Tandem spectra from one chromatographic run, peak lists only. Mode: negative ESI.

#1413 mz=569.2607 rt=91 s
Mass	norm. int.
116.9271	0.04
122.9738	0.07
123.9732	0.02
163.0179	0.07
192.0074	0.02
281.2402	0.02
422.0912	0.02
430.1353	0.02
445.1784	0.02
460.2056	0.02
461.2312	0.04
463.1315	0.02
467.1777	0.02
472.7620	0.02
473.2388	0.02
474.2482	0.09
489.2630	0.67
497.1965	0.02
513.2263	0.02
525.1829	0.02
533.2455	1.00
533.5637	0.02

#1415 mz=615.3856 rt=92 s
Mass	norm. int.
80.9194	0.04
122.9784	0.04
136.0059	0.06
152.9944	0.04
163.0161	1.00
269.1141	0.02
398.2070	0.04
451.1970	0.02
474.2267	0.02
489.2568	0.02
490.2769	0.04
511.2385	0.02
531.2064	0.02
531.4007	0.02
533.2521	0.04
547.2318	0.02
549.2653	0.02
552.1410	0.02
553.1486	0.02
555.2328	0.22
571.1907	0.02
588.2538	0.04

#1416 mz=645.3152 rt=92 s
Mass	norm. int.
41.9999	0.01
84.0076	0.01
111.0195	1.00
163.0233	0.01
474.2543	0.01
483.2049	0.01
489.2723	0.06
527.2041	0.01
533.2521	0.18
541.1996	0.01
553.2048	0.01
555.2460	0.02
559.2368	0.01
569.1874	0.02
571.2277	0.01

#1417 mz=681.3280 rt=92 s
Mass	norm. int.
79.9615	0.03
99.0096	0.09
111.0210	0.12
122.9862	0.06
123.9857	0.03
124.9703	0.09
136.0091	0.06
144.0402	0.03
147.0137	0.09
163.0233	0.06
308.9781	0.03
349.0115	0.03
461.2252	0.03
474.2574	0.03
489.2785	0.15
509.1657	0.03
533.2585	1.00
534.0994	0.03
534.2520	0.09
541.1637	0.03
544.2115	0.03
645.2476	0.06

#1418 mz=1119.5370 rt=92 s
Mass	norm. int.
75.0079	0.01
147.0120	0.01
163.0143	0.01
343.1243	0.01
347.2417	0.01
474.0860	0.01
474.2328	0.01
481.2052	0.01
487.2229	0.01
487.7597	0.01
489.2599	0.03
495.3276	0.01
505.1686	0.01
509.1974	0.04
511.2004	0.01
533.2553	0.06
534.2715	0.01
583.4204	0.01
585.2208	1.00
585.4282	0.01
587.2181	0.01
681.2037	0.01

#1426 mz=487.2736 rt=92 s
Mass	norm. int.
94.9809	0.20
111.0210	0.20
122.9784	0.80
124.0107	0.20
125.0614	0.20
136.0108	0.20
136.9910	0.20
163.0125	0.40
179.9732	0.20
184.0665	0.20
218.9605	0.20
219.9619	0.40
243.0648	0.20
257.1201	0.20
307.1307	0.20
323.0419	0.20
375.1816	0.20
380.0589	0.40
380.2068	0.80
425.2905	0.20
443.2414	0.20
472.2244	1.00

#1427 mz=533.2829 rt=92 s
Mass	norm. int.
460.2237	0.01
461.2372	0.01
474.2420	0.39
489.2661	1.00

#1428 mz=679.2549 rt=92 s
Mass	norm. int.
79.9590	0.01
122.9753	0.16
460.2358	0.01
461.2433	0.02
474.2359	0.50
489.2692	1.00
533.2521	0.25

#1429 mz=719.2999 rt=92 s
Mass	norm. int.
80.9662	0.01
122.9738	0.04
136.0059	0.13
146.9660	0.01
163.0179	1.00
165.0228	0.01
185.0746	0.01
205.9933	0.01
267.0502	0.01
467.1413	0.01
489.2692	0.01
533.2585	0.04
534.2488	0.03
547.2416	0.01
555.2427	0.03
557.1484	0.01
595.2104	0.01
607.2014	0.03
659.1508	0.01
675.3186	0.01
679.2355	0.01
692.2701	0.01

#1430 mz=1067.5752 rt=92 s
Mass	norm. int.
489.2661	0.01
533.2521	1.00
534.2455	0.01

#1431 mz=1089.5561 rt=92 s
Mass	norm. int.
42.9874	0.01
264.0891	0.01
386.0410	0.01
394.8043	0.01
489.2692	0.03
503.3951	0.01
520.3793	0.01
528.2242	0.01
528.7185	0.01
531.5951	0.03
532.2789	0.01
533.2618	1.00
533.3657	0.01
534.2358	0.01
539.0800	0.01
555.2328	0.46
556.2267	0.01
592.8950	0.01
1064.2104	0.01
1067.5229	0.43
1068.1566	0.01
1068.5149	0.01

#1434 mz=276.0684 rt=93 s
Mass	norm. int.
42.0008	0.12
57.0368	0.08
61.9880	0.12
79.9577	0.12
80.9687	0.12
81.9516	0.04
94.0272	0.04
94.9767	0.04
98.0289	0.04
106.9804	0.08
108.9869	0.04
110.0266	0.19
124.0059	1.00
125.0252	0.04
136.0024	0.04
150.0604	0.12
153.0273	0.04
168.0731	0.12
191.0212	0.08
204.0332	0.08
205.1609	0.08
218.0172	0.08

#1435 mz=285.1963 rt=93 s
Mass	norm. int.
59.0140	1.00
61.9880	0.06
79.9590	0.06
81.0357	0.04
83.0507	0.04
94.9781	0.04
96.9605	0.04
111.0830	0.02
122.9768	0.35
124.0121	0.02
136.0074	0.02
138.0042	0.02
140.9835	0.02
152.0294	0.02
207.1484	0.04
225.1672	0.06
237.0163	0.04
257.0094	0.25
257.1243	0.04
258.0513	0.04
267.1096	0.04
276.0837	0.04

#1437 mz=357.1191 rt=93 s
Mass	norm. int.
58.0057	0.03
59.0140	0.12
61.9858	0.03
79.9577	1.00
80.9649	0.06
95.9502	0.03
96.9563	0.06
122.9736	0.28
124.0121	0.06
126.9036	0.03
136.0074	0.09
150.0639	0.06
150.9967	0.03
153.0325	0.03
161.0411	0.06
163.0142	0.09
164.0025	0.03
165.0137	0.03
172.1143	0.03
174.0426	0.03
233.1508	0.20
243.0339	0.23

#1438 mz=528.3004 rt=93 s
Mass	norm. int.
59.0129	0.02
61.9880	0.05
79.9577	0.02
122.9768	0.02
124.0075	0.02
136.0074	0.05
153.0030	0.02
163.0231	0.05
168.0112	0.02
224.0383	0.02
227.9933	0.02
233.1422	0.02
242.0425	0.10
243.0295	0.02
259.2514	0.05
264.0523	0.02
303.2295	1.00
335.2946	0.10
357.1043	0.10
366.1851	0.02
446.1985	0.02
457.2375	0.02

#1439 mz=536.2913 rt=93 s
Mass	norm. int.
61.9924	0.04
122.9768	0.19
124.0121	0.04
140.9801	0.08
163.0124	0.11
192.0598	0.04
226.0220	0.04
255.2304	0.04
281.0632	0.04
301.1115	0.04
303.2417	0.23
449.2226	0.08
463.2067	0.08
464.2628	0.08
470.2593	0.08
475.2581	0.08
476.2574	0.08
477.2516	0.26
490.2764	0.11
491.2695	0.15
492.2823	1.00
528.2722	0.08

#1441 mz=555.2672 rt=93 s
Mass	norm. int.
94.9794	0.09
122.9721	1.00
123.9793	0.09
136.0090	0.18
138.0059	0.09
163.0267	0.09
268.9318	0.09
330.2445	0.26
460.2263	0.87
461.2338	0.26
481.1985	0.26
482.2164	0.26
483.2106	0.44
488.2652	0.18
495.2113	0.18
496.1813	0.18
511.2380	0.56
513.2195	0.18
515.1984	0.26
537.2277	0.18
547.2345	0.35
553.5084	0.18

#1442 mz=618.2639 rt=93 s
Mass	norm. int.
61.9891	0.39
84.0036	0.04
122.9721	0.09
124.9765	0.04
136.0074	0.09
163.0231	0.04
165.0299	0.04
266.0404	0.09
308.9927	0.04
460.2293	0.09
461.2217	0.04
471.2289	0.04
480.1664	0.04
481.2078	0.04
483.1828	0.04
489.2905	0.09
533.2645	0.26
542.1771	0.21
555.2455	1.00
556.2327	0.21
574.2136	0.09
600.1949	0.09

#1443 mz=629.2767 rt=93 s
Mass	norm. int.
122.9768	0.02
163.0195	0.02
460.2202	0.02
461.2338	0.02
474.2415	0.04
489.2594	0.27
533.2483	1.00
555.2488	0.04
593.3085	0.02

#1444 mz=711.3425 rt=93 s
Mass	norm. int.
59.0150	0.02
79.9590	0.03
85.0294	0.03
87.0118	0.02
113.0273	0.02
117.0212	0.02
122.9783	0.03
124.9686	0.02
163.0213	0.02
175.0173	0.03
176.0096	0.02
177.0048	0.02
353.2297	0.02
461.2307	0.02
474.2446	0.02
489.2594	0.14
489.5578	0.02
491.2165	0.02
505.1428	0.02
533.2483	1.00
534.2548	0.03
535.2329	0.02

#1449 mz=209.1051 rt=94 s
Mass	norm. int.
41.9999	0.03
45.9950	0.03
57.0347	0.03
59.0140	0.08
61.9902	0.08
63.9596	0.03
71.0097	0.03
77.0369	0.03
78.9606	1.00
79.9564	0.21
80.9725	0.05
82.9585	0.03
93.9741	0.23
94.9808	0.05
95.9488	0.03
96.9660	0.03
105.9639	0.05
106.9804	0.05
124.0090	0.28
153.0308	0.08
163.0034	0.05
181.9959	0.08

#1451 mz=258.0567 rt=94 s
Mass	norm. int.
41.9990	0.13
57.0379	0.04
58.0346	0.04
61.9880	0.04
65.9974	0.04
74.0276	0.04
77.0110	0.04
79.9564	0.32
80.9674	0.09
87.0538	0.22
93.9741	0.04
95.9529	0.09
96.9591	0.09
106.9833	0.13
109.9455	0.09
111.0194	0.04
124.0075	1.00
126.0565	0.04
136.0221	0.04
150.0622	0.04
152.0068	0.17
178.0177	0.04

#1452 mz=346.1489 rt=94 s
Mass	norm. int.
41.9972	0.16
61.9880	0.33
79.9590	0.33
80.9674	0.49
88.0386	0.16
91.0264	0.16
96.9605	0.16
109.0367	0.16
115.0111	0.16
116.9269	0.16
119.9766	0.16
122.9799	0.49
124.0106	0.82
125.0047	0.16
136.0106	0.16
144.9540	0.16
150.0243	0.49
152.0016	0.33
153.9849	0.16
163.0034	0.16
203.0228	0.33
223.9731	1.00

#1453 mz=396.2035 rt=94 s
Mass	norm. int.
61.9880	0.73
79.9590	0.58
80.9649	0.44
94.9794	0.58
106.9804	0.15
108.0894	0.15
110.0044	0.15
119.0349	0.15
122.9768	1.00
124.0075	0.73
124.9717	0.15
134.0999	0.15
135.0568	0.15
136.0106	0.15
163.0177	0.29
168.0112	0.15
179.9843	0.15
195.1375	0.15
197.0838	0.15
272.0612	0.29
314.2070	0.44
332.2215	0.44

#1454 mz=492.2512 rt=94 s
Mass	norm. int.
94.9835	0.33
111.0208	0.67
122.9752	1.00
124.0059	1.00
135.9828	0.33
154.0181	0.33
163.0285	0.33
224.0320	0.33
233.0307	0.33
236.0221	0.33
244.0361	0.33
282.2542	0.33
310.0731	0.29
311.0167	0.29
314.0999	0.33
319.0406	0.29
322.0800	0.33
366.1824	0.33
418.1964	0.33
421.2713	0.33
448.1271	0.67
474.2783	0.33

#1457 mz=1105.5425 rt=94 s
Mass	norm. int.
80.9674	0.17
136.0008	0.17
163.0195	0.40
221.0572	0.17
258.9912	0.17
433.9468	0.17
533.2255	0.20
534.2645	0.17
535.2264	0.17
537.3417	0.17
549.2614	0.17
555.2190	0.20
557.2573	0.17
570.1931	0.20
571.2070	1.00
572.2049	0.20
587.2073	0.17
591.2086	0.17
618.1823	0.17
634.1859	0.17
719.2716	0.40
1067.5219	0.60

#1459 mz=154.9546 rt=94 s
Mass	norm. int.
59.0151	1.00
76.9716	0.06
80.9662	0.02
94.9836	0.01

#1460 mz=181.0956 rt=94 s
Mass	norm. int.
41.9999	0.11
44.9978	0.11
45.9959	0.11
46.9954	0.10
51.0091	0.10
52.0228	0.10
55.0173	0.23
57.0326	0.10
59.0161	0.46
60.0179	0.11
61.9891	0.23
63.9596	0.10
68.9980	0.10
76.9703	0.23
79.9565	1.00
80.9649	0.23
93.0325	0.23
94.0246	0.11
94.9836	0.46
99.9290	0.11
122.0420	0.11
122.9753	0.46

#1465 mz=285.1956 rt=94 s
Mass	norm. int.
42.0026	0.02
59.0140	1.00
61.9869	0.07
74.9921	0.02
79.9628	0.04
81.0332	0.02
81.9555	0.02
83.0507	0.09
85.0295	0.02
94.9836	0.04
96.9605	0.07
97.0671	0.02
101.0207	0.02
122.9737	0.17
124.0091	0.04
140.9869	0.04
199.0498	0.04
213.0186	0.07
225.1568	0.20
238.9719	0.04
257.0050	0.16
267.1190	0.04

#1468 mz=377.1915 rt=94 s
Mass	norm. int.
78.9594	0.16
79.9552	0.16
122.9753	0.24
124.0060	0.16
152.9961	1.00
163.0053	0.32
178.9941	0.08
181.0134	0.16
183.1011	0.08
189.0183	0.08
190.9980	0.08
205.0201	0.16
215.0314	0.16
228.0061	0.16
245.0076	0.24
259.0231	0.24
281.2472	0.16
287.0270	0.16
317.0258	0.16
333.1111	0.16
359.0484	0.16
367.1918	0.16

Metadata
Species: Haliotis discus hannai
Instrument: ABI Sciex 5600 TripleTOF
Acclimation: 30 °C for 62 days
Treatment: 31 °C acute heat for 3 hours
Material: hepatopancreas
Method: negative ion mode, HILIC
Sample: heat exposure: group H exposure to 31°C for 3hours; chromatography: HILIC; Acquity UPLC BEH Amide (100 x 2.1mm, 1.7µm)
Project: Metabolomics Adaptation of Juvenile Pacific Abalone Haliotis discus hannai to Heat Stress
